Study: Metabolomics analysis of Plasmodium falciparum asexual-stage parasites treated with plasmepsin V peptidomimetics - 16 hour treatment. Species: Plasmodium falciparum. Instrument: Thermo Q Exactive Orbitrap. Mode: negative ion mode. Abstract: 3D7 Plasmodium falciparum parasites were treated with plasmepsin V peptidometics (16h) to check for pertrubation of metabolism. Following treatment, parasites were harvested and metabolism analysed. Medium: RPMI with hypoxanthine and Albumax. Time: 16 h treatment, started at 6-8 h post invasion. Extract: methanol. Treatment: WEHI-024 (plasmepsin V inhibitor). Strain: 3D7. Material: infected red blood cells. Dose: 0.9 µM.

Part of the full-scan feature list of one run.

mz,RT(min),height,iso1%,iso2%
898.601,15.74,4.9e4,-,-
517.752,15.74,4.9e4,-,-
402.815,15.74,4.8e4,-,-
163.951,15.74,4.4e4,-,-
96.989,15.74,4.1e4,-,-
712.600,15.76,2.1e5,-,-
524.708,15.76,1.3e5,-,-
836.604,15.76,1.3e5,39,83
605.687,15.76,1.2e5,-,-
555.709,15.76,1.2e5,-,-
556.708,15.76,1.1e5,-,-
657.663,15.76,6.3e4,-,-
755.624,15.76,5.9e4,-,-
912.513,15.76,5.2e4,-,-
875.559,15.76,4.9e4,-,-
716.595,15.76,4.6e4,-,-
434.737,15.76,4.1e4,-,-
598.732,15.78,1.8e5,-,-
500.772,15.78,1.3e5,-,-
625.664,15.78,1.1e5,50,-
340.814,15.78,1.1e5,-,-
624.666,15.78,9.8e4,-,-
568.653,15.78,9.1e4,-,-
487.751,15.78,8.5e4,-,-
752.555,15.78,7.8e4,-,-
354.826,15.78,6.3e4,-,-
296.824,15.78,5.3e4,-,-
745.596,15.78,4.5e4,-,-
117.963,15.79,2.2e5,-,-
736.645,15.79,2.0e5,-,-
116.953,15.79,1.2e5,-,-
586.708,15.79,8.4e4,-,-
269.088,15.79,7.5e4,-,-
557.706,15.79,7.4e4,-,-
975.519,15.79,4.5e4,-,-
676.643,15.81,2.2e5,-,-
199.909,15.81,1.3e5,13,-
174.924,15.81,9.4e4,-,-
876.557,15.81,8.0e4,-,-
694.622,15.81,7.8e4,-,-
